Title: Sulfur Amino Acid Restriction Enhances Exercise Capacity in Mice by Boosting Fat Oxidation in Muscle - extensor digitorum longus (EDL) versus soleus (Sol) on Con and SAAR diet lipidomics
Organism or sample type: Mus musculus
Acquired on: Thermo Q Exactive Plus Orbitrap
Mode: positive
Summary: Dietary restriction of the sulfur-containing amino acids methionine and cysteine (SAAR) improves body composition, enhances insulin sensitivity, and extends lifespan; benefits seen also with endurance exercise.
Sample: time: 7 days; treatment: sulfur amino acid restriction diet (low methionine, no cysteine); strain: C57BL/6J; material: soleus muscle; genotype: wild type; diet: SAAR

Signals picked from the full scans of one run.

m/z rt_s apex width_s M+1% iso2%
313.273 1220 3.5e5 6 - -
877.625 1222 1.4e6 11 62 -
742.669 1223 2.1e6 10 54 -
875.982 1223 1.0e6 13 - -
878.641 1223 7.2e5 11 - -
860.778 1223 6.3e5 13 44 -
977.834 1224 1.0e6 21 - -
339.288 1224 4.3e5 15 - -
625.587 1224 3.4e5 25 - -
902.504 1224 3.0e5 6 - -
885.790 1226 8.2e5 15 - -
690.617 1226 8.1e5 11 - -
691.620 1226 6.2e5 8 - -
576.506 1226 4.8e5 14 - -
901.958 1227 1.7e6 8 - -
967.841 1227 1.5e6 13 70 -
668.615 1227 3.5e5 14 - -
901.944 1229 1.4e6 10 - -
974.873 1229 1.4e6 21 60 -
944.842 1229 1.0e6 11 - -
887.793 1229 3.2e5 6 - -
904.684 1230 8.7e5 13 39 -
959.847 1230 4.8e5 14 - -
882.790 1231 2.4e6 11 58 14
601.518 1231 1.6e6 13 48 -
808.773 1231 9.6e5 10 - -
809.777 1231 8.9e5 8 26 -
563.612 1231 4.9e5 10 - -
993.857 1231 4.5e5 8 - -
998.910 1233 2.8e6 11 28 -
907.769 1233 1.6e6 17 68 23
629.549 1233 7.8e5 11 65 -
791.703 1233 6.6e5 11 75 33
591.534 1233 5.4e5 7 44 -
927.922 1233 3.6e5 10 - -
832.883 1233 3.0e5 21 - -
832.774 1234 1.1e6 8 54 -
933.787 1234 1.0e6 11 76 24
940.830 1234 1.0e6 20 - -
964.830 1234 6.3e5 11 70 -
978.846 1236 2.6e6 15 70 -
577.627 1236 6.7e5 14 41 -
834.790 1237 3.1e6 11 65 22
858.790 1237 1.3e6 10 65 -
617.549 1237 3.4e5 11 - -
884.805 1238 1.7e6 8 47 -
594.654 1238 8.6e5 13 42 -
934.820 1238 8.5e5 11 87 -
924.858 1238 5.2e5 8 59 -
966.845 1238 4.8e5 14 - -
908.862 1240 2.7e6 8 56 18
551.503 1240 2.0e6 8 29 -
871.757 1240 8.2e5 13 - -
857.755 1240 7.8e5 7 62 -
894.849 1240 6.3e5 8 74 -
910.816 1241 1.4e6 15 56 27
692.633 1241 3.4e5 8 - -
700.606 1241 3.1e5 17 - -
883.770 1242 1.7e6 11 56 17
950.873 1242 1.1e6 11 59 27
934.841 1242 6.6e5 8 54 -
992.884 1242 4.1e5 8 62 -
879.649 1244 8.8e5 8 61 20
861.790 1244 3.1e5 10 - -
877.978 1245 4.9e5 14 - -
887.804 1247 3.6e5 13 - -
906.700 1248 4.9e5 8 - -
946.858 1248 4.4e5 8 - -
961.861 1248 4.2e5 11 - -
970.859 1249 5.8e5 10 - -
603.534 1251 1.9e6 13 50 -
909.786 1251 1.8e6 15 - -
631.565 1251 1.1e6 11 55 -
976.888 1251 8.7e5 15 83 -
903.961 1251 7.1e5 11 - -
